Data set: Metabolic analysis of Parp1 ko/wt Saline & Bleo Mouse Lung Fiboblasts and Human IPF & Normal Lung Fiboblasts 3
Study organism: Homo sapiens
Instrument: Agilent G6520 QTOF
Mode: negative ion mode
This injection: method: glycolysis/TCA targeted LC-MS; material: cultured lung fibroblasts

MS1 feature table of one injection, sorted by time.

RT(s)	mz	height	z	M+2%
876	605.996	1.8e3	-	-
876	151.031	7.8e2	-	-
876	171.135	7.7e2	-	-
877	719.093	1.7e3	-	-
878	353.035	3.0e3	-	-
878	317.083	1.8e3	-	-
878	281.246	1.4e3	-	-
878	184.001	9.6e2	-	-
879	608.021	1.1e3	-	-
879	227.201	8.8e2	-	-
880	375.017	2.0e3	-	-
880	128.137	7.5e2	-	-
881	966.511	1.1e3	1	-
881	135.032	1.0e3	-	-
881	285.104	8.3e2	-	-
882	208.019	1.5e3	-	-
883	619.432	2.8e3	1	-
883	959.995	2.2e3	1	-
883	1042.032	1.2e3	-	-
883	130.086	9.3e2	-	-
885	227.983	2.2e3	-	-
885	617.416	1.3e3	1	-
885	171.136	7.4e2	-	-
886	116.071	1.2e3	-	-
886	145.096	9.6e2	-	-
886	329.096	9.2e2	-	-
887	285.942	9.6e2	-	-
888	455.084	1.5e3	-	-
888	283.944	1.2e3	-	-
888	261.059	9.3e2	-	-
888	561.487	8.9e2	-	-
889	959.516	1.1e3	-	-
889	557.455	8.5e2	-	-
889	223.020	7.3e2	-	-
890	559.471	1.3e3	1	-
890	154.945	1.3e3	-	-
890	533.453	9.8e2	1	-
890	142.047	9.1e2	-	-
890	373.058	9.0e2	-	-
891	228.992	1.4e3	-	-
891	535.470	1.2e3	-	-
892	904.462	1.4e3	2	-
893	247.040	1.9e3	-	-
893	984.001	1.4e3	-	-
893	151.026	1.3e3	-	-
893	329.104	9.6e2	-	-
895	409.051	1.0e3	-	-
897	903.459	1.9e3	2	-
897	249.029	1.0e3	-	-
898	142.998	2.5e3	-	-
898	351.092	1.3e3	-	-
898	181.007	1.1e3	-	-
899	167.032	1.2e3	-	-
899	180.942	1.1e3	-	-
901	78.959	3.0e3	-	-
901	92.927	1.6e3	-	-
901	401.100	7.7e2	-	-
901	324.081	7.5e2	-	-
901	459.059	7.3e2	-	-
902	182.057	3.2e3	-	-
902	278.045	1.5e3	-	-
903	96.969	3.1e3	-	-
903	122.984	2.9e3	-	-
903	244.059	2.1e3	-	-
903	154.940	1.4e3	-	-
903	1005.964	9.3e2	-	-
904	220.032	2.8e3	-	-
904	116.969	2.1e3	-	-
904	911.459	1.4e3	-	-
904	208.985	9.4e2	-	-
906	171.135	9.2e2	-	-
908	118.966	9.2e2	-	-
908	1063.021	8.4e2	-	-
909	118.962	8.5e2	-	-
909	978.976	8.1e2	-	-
910	968.003	1.4e3	-	-
910	243.080	1.4e3	-	-
910	911.956	1.1e3	2	-
911	129.091	7.4e2	-	-
912	94.924	1.1e3	-	-
912	147.045	1.0e3	-	-
913	281.247	1.6e3	-	-
914	152.937	1.1e3	-	-
915	154.939	1.4e3	-	-
915	919.453	1.2e3	1	-
916	228.994	8.0e2	-	-
917	249.029	1.1e3	-	-
917	261.060	8.0e2	-	-
918	241.218	9.1e2	-	-
919	151.029	1.0e3	-	-
919	451.090	8.1e2	-	-
921	919.955	1.1e3	1	-
921	129.022	8.5e2	-	-
922	279.232	7.5e2	-	-
923	157.122	1.8e3	-	-
923	896.015	1.5e3	-	-
923	261.057	1.2e3	-	-
925	152.002	1.6e3	-	-
925	286.909	7.7e2	-	-
927	261.060	8.3e2	-	-
928	984.005	1.4e3	-	-
928	958.232	7.6e2	-	-
928	232.921	7.4e2	-	-
928	121.030	7.4e2	-	-
930	112.987	7.3e2	-	-
931	998.012	3.0e3	-	-
931	305.019	9.0e2	-	-
931	171.136	8.7e2	-	-
932	151.025	7.6e2	-	-
933	156.987	8.7e2	-	-
934	503.007	7.8e2	-	-
936	225.050	1.1e3	-	-
936	366.068	1.0e3	-	-
936	320.984	9.0e2	-	-
936	451.102	8.6e2	-	-
936	513.126	8.5e2	-	-
937	467.033	1.5e3	-	-
937	624.021	1.3e3	-	-
937	464.092	8.7e2	-	-
938	185.056	3.1e3	-	-
938	466.013	2.5e3	-	-
938	219.978	1.8e3	-	-
938	607.030	1.4e3	-	-
938	608.049	1.4e3	-	-
938	624.028	1.0e3	-	-
938	309.045	7.8e2	-	-
939	460.003	3.3e3	-	-
939	481.985	3.0e3	-	-
939	199.967	2.9e3	-	-
939	289.118	2.1e3	-	-
939	255.074	1.7e3	-	-
939	360.969	1.6e3	-	-
939	241.961	1.5e3	-	-
939	142.017	1.5e3	-	-
939	644.985	1.1e3	-	-
939	344.085	9.9e2	-	-
939	539.943	9.8e2	-	-
939	145.059	8.9e2	-	-
939	497.959	8.8e2	-	-
939	786.003	7.9e2	-	-
940	323.077	2.2e3	-	-
940	623.005	1.6e3	-	-
940	256.238	1.4e3	-	-
940	362.968	9.0e2	-	-
940	483.001	8.6e2	-	-
940	629.012	8.1e2	-	-
941	161.993	2.4e3	-	-
941	257.980	9.8e2	-	-
942	222.013	3.4e3	-	-
942	376.944	1.8e3	-	-
942	253.048	1.5e3	-	-
943	304.113	1.8e3	-	-
943	807.989	1.6e3	-	-
943	233.075	8.2e2	-	-
944	241.058	2.7e3	-	-
944	215.941	1.3e3	-	-
945	213.943	3.1e3	-	-
945	242.077	1.6e3	-	-
945	439.080	1.3e3	-	-
945	263.043	7.8e2	-	-
945	434.902	7.8e2	-	-
946	983.988	1.2e3	-	-
946	177.967	1.1e3	-	-
946	378.941	8.4e2	-	-
946	151.029	7.9e2	-	-
946	145.055	7.8e2	-	-
947	260.087	9.4e2	-	-
948	755.982	1.0e3	-	-
948	261.063	9.6e2	-	-
949	227.200	8.4e2	-	-
950	241.215	1.4e3	-	-
950	623.346	9.8e2	-	-
951	253.216	1.0e3	-	-
952	226.998	1.6e3	-	-
952	959.517	8.3e2	-	-
953	145.013	3.1e3	-	-
953	249.041	1.5e3	-	-
954	421.067	2.3e3	-	-
954	171.040	1.4e3	-	-
954	154.025	8.7e2	-	-
955	256.235	1.9e3	-	-
955	162.039	7.9e2	-	-
956	621.332	1.1e3	1	-
956	258.036	9.5e2	-	-
957	645.447	2.6e3	1	-
957	595.313	9.6e2	1	-
957	121.030	8.3e2	-	-
958	239.034	2.3e3	-	-
958	208.933	1.3e3	-	-
958	671.463	1.2e3	-	-
958	156.990	1.2e3	-	-
958	210.928	7.4e2	-	-
959	454.088	2.4e3	-	-
959	619.431	9.1e2	1	-
959	719.463	7.4e2	-	-
960	695.465	8.4e2	1	-
960	272.056	7.4e2	-	-
961	673.478	2.1e3	-	-
961	152.937	1.1e3	-	-
961	124.008	8.1e2	-	-
962	226.995	1.4e3	-	-
962	261.055	1.0e3	-	-
962	723.497	8.6e2	-	-
963	647.462	2.4e3	1	-
963	249.036	1.5e3	-	-
964	143.106	8.4e2	-	-
965	827.984	1.4e3	-	-
965	560.138	9.5e2	-	-
966	395.255	9.1e2	-	-
966	699.493	7.9e2	-	-
967	646.453	1.0e3	-	-
967	227.201	1.0e3	-	-
968	232.924	1.5e3	-	-
968	674.481	9.1e2	1	-
969	409.235	1.9e3	1	-
969	261.059	1.2e3	-	-
969	134.896	7.5e2	-	-
970	393.240	8.3e2	-	-
970	176.043	7.4e2	-	-
972	249.037	9.8e2	-	-
972	145.056	8.3e2	-	-
973	459.947	1.0e3	-	-
973	153.066	8.2e2	-	-
974	285.097	8.6e2	-	-
974	958.236	7.4e2	-	-
975	171.099	9.2e2	-	-
975	824.378	7.8e2	1	-
975	978.978	7.6e2	-	-
976	330.056	2.8e3	-	-
976	248.077	1.2e3	-	-
976	130.086	8.7e2	-	-
977	695.077	3.1e3	-	-
977	350.039	2.2e3	-	-
977	260.089	1.7e3	-	-
977	210.089	1.1e3	-	-
977	155.082	9.4e2	-	-
977	387.021	9.3e2	-	-
977	856.980	8.3e2	-	-
977	693.971	7.5e2	-	-
978	388.011	2.1e3	-	-
978	256.236	1.9e3	-	-
978	1005.970	1.0e3	-	-
978	143.104	1.0e3	-	-
978	238.079	9.9e2	-	-
979	679.103	1.7e3	-	-
979	160.007	1.5e3	-	-
979	181.058	9.6e2	-	-
979	697.076	8.3e2	-	-
980	288.065	2.6e3	1	-
980	964.205	1.0e3	1	-
980	986.188	9.6e2	1	50
980	713.052	7.9e2	-	-
980	127.050	7.9e2	-	-
981	177.034	1.8e3	-	-
981	197.055	1.2e3	-	-
981	696.079	1.0e3	-	-
981	145.061	1.0e3	-	-
981	229.092	8.9e2	-	-
981	380.006	8.2e2	-	-
982	254.076	2.6e3	-	-
982	366.015	2.4e3	-	-
982	689.070	2.4e3	1	29
982	273.091	2.3e3	-	-
982	1002.162	1.8e3	1	-
982	1018.135	1.2e3	1	-
983	228.098	2.6e3	-	-
983	210.086	1.2e3	-	-
983	475.921	1.1e3	-	-
983	769.009	1.0e3	-	-
983	670.339	8.8e2	1	-
983	654.109	8.8e2	-	-
983	1024.145	7.9e2	1	50
984	403.985	2.8e3	1	-
984	711.052	2.1e3	1	-
984	274.091	1.0e3	-	-
984	179.046	1.0e3	-	-
984	171.135	9.5e2	-	-
985	381.991	1.2e3	-	-
985	459.948	1.2e3	-	-
985	753.036	8.8e2	1	-
985	423.971	7.4e2	-	-
986	241.218	1.2e3	-	-
987	419.960	1.4e3	-	-
988	145.058	9.5e2	-	-
989	417.962	1.9e3	-	-
990	193.054	8.5e2	-	-
990	461.942	8.2e2	-	-
991	477.917	8.1e2	-	-
994	311.221	1.9e3	1	-
994	261.058	1.0e3	-	-
994	226.995	8.4e2	-	-
994	402.990	8.2e2	-	-
995	249.029	1.6e3	-	-
997	581.955	7.3e2	-	-
998	366.016	9.7e2	-	-
998	472.239	7.7e2	-	-
999	247.041	2.9e3	-	-
999	285.206	1.7e3	-	-
999	605.996	1.7e3	-	-
999	417.966	1.1e3	-	-
999	132.937	1.0e3	-	-
1001	318.075	2.2e3	-	-
1001	208.934	1.2e3	-	-
1001	145.013	9.4e2	-	-
1002	283.191	1.4e3	-	-
1003	284.267	1.1e3	-	-
1003	232.924	1.1e3	-	-
1004	257.176	1.6e3	-	-
1004	192.957	8.7e2	-	-
1005	189.053	1.0e3	-	-
1005	978.974	8.3e2	-	-
1006	249.033	1.7e3	-	-
1006	143.106	8.5e2	-	-
1006	279.231	7.4e2	-	-
1007	261.066	1.0e3	-	-
1007	377.138	7.4e2	-	-
1008	134.894	7.6e2	-	-
1009	469.104	8.6e2	-	-
1009	274.108	8.5e2	-	-
1009	177.034	8.5e2	-	-
1010	156.990	1.7e3	-	-
1010	188.057	1.7e3	-	-
1011	176.983	1.9e3	-	-
1011	192.959	1.0e3	-	-
1011	233.079	7.7e2	-	-
1012	130.051	2.3e3	-	-
1012	154.945	2.2e3	-	-
1012	210.026	1.4e3	-	-
1012	152.939	1.0e3	-	-
1012	156.029	7.3e2	-	-
1013	210.030	1.2e3	-	-
1014	152.943	8.4e2	-	-
1014	301.154	8.0e2	-	-
1015	129.019	3.3e3	-	-
1015	132.939	1.1e3	-	-
1016	285.099	9.0e2	-	-
1016	215.125	8.0e2	-	-
1017	131.036	1.1e3	-	-
1017	301.157	7.4e2	-	-
1019	136.031	1.3e3	-	-
1019	635.118	1.0e3	-	-
1019	230.927	9.4e2	-	-
1019	130.086	8.2e2	-	-
1020	157.006	2.9e3	-	-
1020	651.100	1.3e3	1	-
1020	207.012	1.0e3	-	-
1020	687.075	8.8e2	-	-
1020	173.083	8.2e2	-	-
1021	322.042	1.3e3	-	-
1022	154.995	2.5e3	-	-
1022	304.999	1.5e3	-	-
1022	308.990	1.2e3	-	-
1023	190.972	1.3e3	-	-
1023	192.963	1.3e3	-	-
1023	244.970	1.0e3	-	-
1024	117.016	1.7e3	-	-
1024	274.024	1.2e3	-	-
1024	1042.046	1.0e3	-	-
1025	379.067	1.5e3	-	-
1025	228.929	1.1e3	-	-
1025	284.269	1.0e3	-	-
1025	437.031	8.3e2	-	-
1025	609.078	7.7e2	-	-
1025	212.953	7.4e2	-	-
1026	624.050	2.9e3	1	-
1026	152.952	7.7e2	-	-
1027	257.042	3.2e3	-	-
1027	136.984	1.4e3	-	-
1027	385.012	1.3e3	-	-
1027	258.039	1.1e3	-	-
1027	72.992	8.7e2	-	-
1028	363.029	1.3e3	-	-
1028	536.078	1.2e3	-	-
1028	272.086	8.8e2	-	-
1029	286.969	2.6e3	-	-
1029	360.899	7.4e2	-	-
1030	495.056	8.3e2	-	-
1030	682.003	7.4e2	-	-
1031	496.982	1.6e3	-	-
1031	157.123	1.6e3	-	-
1031	288.965	1.6e3	-	-
1031	304.940	1.2e3	-	-
1032	302.943	2.7e3	-	-
1032	243.026	1.9e3	-	-
1032	311.012	1.5e3	-	-
1032	115.074	1.1e3	-	-
1032	264.040	1.0e3	-	-
1033	908.051	2.0e3	-	-
1033	896.018	1.4e3	1	-
1033	1080.007	8.6e2	-	-
1034	526.994	2.8e3	-	-
1034	511.019	2.0e3	-	-
1034	780.026	1.5e3	-	-
1034	560.076	1.0e3	-	-
1035	278.033	2.4e3	-	-
1035	78.959	2.1e3	-	-
1035	364.940	1.5e3	-	-
1035	281.249	1.1e3	-	-
1035	328.054	1.0e3	-	-
1035	125.000	7.8e2	-	-
